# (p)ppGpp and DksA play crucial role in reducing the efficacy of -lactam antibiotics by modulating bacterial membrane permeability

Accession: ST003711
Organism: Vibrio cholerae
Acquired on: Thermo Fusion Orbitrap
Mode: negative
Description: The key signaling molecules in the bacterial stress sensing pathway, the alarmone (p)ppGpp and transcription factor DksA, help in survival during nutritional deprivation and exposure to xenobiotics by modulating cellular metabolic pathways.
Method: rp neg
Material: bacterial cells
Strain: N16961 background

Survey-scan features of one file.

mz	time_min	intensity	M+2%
144.066	4.98	1.3e4	-
91.015	4.98	1.1e4	-
245.114	4.98	1.0e4	-
289.886	4.98	6.9e3	-
172.832	4.98	5.4e3	-
324.943	4.98	4.8e3	-
253.827	4.98	4.5e3	-
174.828	4.98	4.2e3	-
330.899	4.98	3.9e3	-
361.872	4.98	3.9e3	-
141.019	4.98	3.8e3	-
456.862	4.98	3.8e3	-
112.004	4.98	3.7e3	-
162.893	4.98	3.2e3	-
138.860	4.98	2.9e3	-
136.863	5.01	1.0e4	-
717.733	5.01	6.5e3	-
365.884	5.01	5.7e3	-
192.959	5.01	4.5e3	-
180.900	5.04	1.8e4	-
316.152	5.04	1.4e4	-
330.167	5.04	1.4e4	-
208.936	5.04	8.2e3	-
187.061	5.04	7.3e3	-
231.045	5.04	6.3e3	-
191.931	5.04	4.7e3	-
150.999	5.04	4.2e3	-
227.967	5.04	3.3e3	-
166.833	5.04	2.8e3	-
365.889	5.07	3.4e3	-
454.032	5.10	2.0e4	-
144.943	5.10	5.4e3	-
340.900	5.10	4.6e3	-
201.113	5.10	4.2e3	-
400.910	5.10	4.1e3	-
605.889	5.10	3.9e3	-
176.039	5.13	3.3e4	-
134.047	5.13	3.2e4	-
409.073	5.13	2.8e4	-
306.938	5.13	1.6e4	-
134.988	5.13	3.9e3	-
101.934	5.13	3.6e3	-
171.012	5.15	2.4e4	-
323.089	5.15	6.5e3	-
511.853	5.15	5.5e3	-
270.971	5.15	4.5e3	-
269.212	5.15	3.7e3	-
168.949	5.15	3.2e3	-
91.014	5.18	1.2e4	-
100.004	5.18	5.8e3	-
193.952	5.18	4.6e3	-
219.863	5.18	3.4e3	-
330.204	5.21	1.0e4	-
208.936	5.21	6.6e3	-
295.128	5.21	6.3e3	-
94.995	5.21	4.1e3	-
148.939	5.21	3.0e3	-
343.867	5.21	2.8e3	-
95.025	5.21	2.8e3	-
282.941	5.24	4.9e3	-
191.931	5.24	4.8e3	-
179.981	5.24	4.5e3	-
88.012	5.24	4.0e3	-
147.970	5.24	3.8e3	-
276.924	5.24	3.7e3	-
388.874	5.24	3.7e3	-
181.072	5.24	3.7e3	-
216.880	5.24	3.4e3	-
88.988	5.24	2.6e3	-
750.211	5.27	1.7e4	-
300.193	5.27	1.7e4	-
157.051	5.27	1.1e4	-
91.235	5.27	7.8e3	-
90.773	5.27	7.7e3	-
222.949	5.27	4.4e3	-
184.950	5.27	4.0e3	-
143.108	5.27	3.7e3	-
240.903	5.27	3.3e3	-
306.924	5.27	3.3e3	-
228.903	5.27	3.1e3	-
237.908	5.27	2.6e3	-
117.056	5.30	3.1e4	-
114.990	5.30	9.0e3	-
300.064	5.30	7.3e3	-
392.868	5.30	5.6e3	-
127.001	5.30	4.1e3	-
122.894	5.30	3.9e3	-
130.957	5.30	3.4e3	-
234.912	5.30	3.2e3	-
132.868	5.33	3.4e4	-
172.830	5.33	1.1e4	-
174.829	5.33	4.8e3	-
361.873	5.33	4.1e3	-
357.873	5.33	4.1e3	-
576.864	5.33	3.2e3	-
196.011	5.36	5.6e3	-
184.916	5.36	5.2e3	-
146.983	5.36	4.2e3	-
243.947	5.36	3.9e3	-
317.007	5.36	3.7e3	-
172.098	5.36	3.1e3	-
433.837	5.36	2.8e3	-
90.993	5.39	1.7e4	-
90.995	5.39	1.1e4	-
85.029	5.39	4.0e3	-
488.829	5.39	3.2e3	-
204.925	5.39	3.2e3	-
289.934	5.39	3.1e3	-
284.925	5.39	2.4e3	-
783.317	5.42	1.4e4	-
208.936	5.42	7.2e3	-
475.837	5.42	4.2e3	-
76.988	5.42	4.0e3	-
124.040	5.42	4.0e3	-
320.864	5.42	3.8e3	-
323.900	5.42	3.7e3	-
878.176	5.42	2.8e3	-
211.915	5.42	2.8e3	-
229.156	5.45	2.5e4	-
114.990	5.45	7.9e3	-
330.899	5.45	5.4e3	-
169.051	5.45	4.8e3	-
128.878	5.45	4.2e3	-
267.010	5.45	3.8e3	-
344.911	5.45	2.9e3	-
227.104	5.48	3.1e4	-
367.052	5.48	5.9e3	-
384.042	5.48	5.5e3	-
193.952	5.48	4.8e3	-
547.857	5.48	4.7e3	-
324.881	5.48	4.2e3	-
281.854	5.48	3.9e3	-
356.920	5.48	3.9e3	-
443.866	5.51	9.7e3	-
296.890	5.51	5.2e3	-
232.935	5.51	4.5e3	-
263.956	5.51	4.3e3	-
303.896	5.51	4.0e3	-
325.862	5.54	1.4e4	-
219.087	5.54	1.2e4	-
748.195	5.54	1.2e4	-
346.162	5.54	6.6e3	-
307.896	5.54	4.3e3	-
218.989	5.54	4.2e3	-
101.934	5.54	3.9e3	-
257.955	5.54	3.6e3	-
617.224	5.54	3.4e3	-
101.941	5.54	3.1e3	-
313.938	5.54	3.1e3	-
100.933	5.57	2.8e4	-
558.055	5.57	1.8e4	-
177.957	5.57	1.3e4	-
316.151	5.57	9.9e3	-
115.015	5.57	4.7e3	-
268.038	5.57	4.2e3	-
185.118	5.57	3.1e3	-
196.005	5.60	5.8e3	-
177.040	5.60	3.8e3	-
438.874	5.60	3.3e3	-
289.934	5.60	3.0e3	-
818.835	5.63	2.5e4	-
172.007	5.63	8.9e3	-
330.167	5.63	5.3e3	-
259.023	5.63	3.9e3	-
456.879	5.63	3.7e3	-
91.014	5.66	1.5e4	-
297.017	5.66	6.3e3	-
440.889	5.66	4.6e3	-
385.874	5.66	3.9e3	-
254.990	5.66	3.6e3	-
650.868	5.66	3.4e3	-
150.999	5.66	3.2e3	-
606.075	5.69	5.0e3	-
191.931	5.69	4.3e3	-
334.997	5.69	4.2e3	-
360.178	5.72	1.1e4	-
141.019	5.72	3.4e3	-
262.912	5.72	3.4e3	-
187.874	5.72	3.2e3	-
536.885	5.72	3.1e3	-
341.933	5.72	2.8e3	-
238.937	5.75	5.8e3	-
244.986	5.75	5.0e3	-
401.852	5.75	4.9e3	-
88.012	5.78	4.2e3	-
196.944	5.78	4.0e3	-
128.959	5.81	2.9e4	-
790.067	5.81	2.7e4	-
808.077	5.81	1.4e4	-
394.529	5.81	1.3e4	-
298.177	5.81	1.2e4	-
361.873	5.81	4.3e3	-
135.031	5.81	3.9e3	-
168.949	5.81	3.9e3	-
667.859	5.81	3.2e3	-
155.035	5.81	3.1e3	-
592.837	5.81	2.9e3	-
150.947	5.81	2.8e3	-
502.252	5.84	1.8e4	-
90.996	5.84	1.1e4	-
